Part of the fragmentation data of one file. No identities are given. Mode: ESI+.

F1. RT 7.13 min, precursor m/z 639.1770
183.0628,3%
193.0485,1%
193.0584,2%
211.0641,2%
377.0697,2%
455.0886,1%
501.1173,2%
561.1198,16%
561.1454,27%
561.1649,11%
562.1162,5%
562.1497,14%
562.1722,2%
563.1491,3%
571.1038,1%
571.1301,2%
579.1135,3%
579.1577,43%
580.1376,5%
580.1661,14%
581.1523,2%
581.1727,2%
589.1048,8%
589.1229,18%
589.1473,29%
590.1260,5%
590.1520,10%
591.1321,4%
591.1580,3%
621.1436,12%
621.1642,13%
621.1823,9%
622.1399,4%
622.1711,7%
623.1929,2%
639.1733,100%

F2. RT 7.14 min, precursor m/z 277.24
105.0723,90%
107.0527,12%
107.0847,100%
108.0936,11%
109.0677,22%
109.1079,12%
110.1057,13%
110.9788,12%
117.0669,16%
119.0794,19%
119.0875,31%
121.0665,22%
121.1032,15%
123.0364,12%
123.0760,13%
128.0665,12%
131.0847,11%
131.0917,11%
133.1001,38%
135.0764,18%
135.0814,11%
135.1157,30%
137.0961,20%
147.0808,23%
147.1125,21%
149.0205,36%
159.0737,15%
159.1137,19%
161.1356,11%
165.1224,12%
168.0491,13%
169.0988,13%
201.0430,56%
201.0642,11%
217.1643,12%
247.8998,11%

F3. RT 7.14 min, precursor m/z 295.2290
109.1022,1%
133.1038,2%
135.1161,3%
139.1086,2%
149.1289,2%
161.1374,2%
165.1259,2%
171.1043,2%
171.1138,1%
175.1498,1%
241.1930,2%
259.1998,3%
259.2143,2%
277.2029,15%
277.2170,64%
278.2021,3%
278.2190,13%
279.2268,4%
279.2405,3%
280.2370,2%
295.2287,100%

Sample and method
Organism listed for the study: Fungus from Brazilian amazon
Acquired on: Xevo G2-S QTof
Setting: Brazilian Amazon
Method: Xevo G2-S QTof
Study: Metabolomic of Fungus from Brazilian amazon
Tags: Brazilian amazon
Accession: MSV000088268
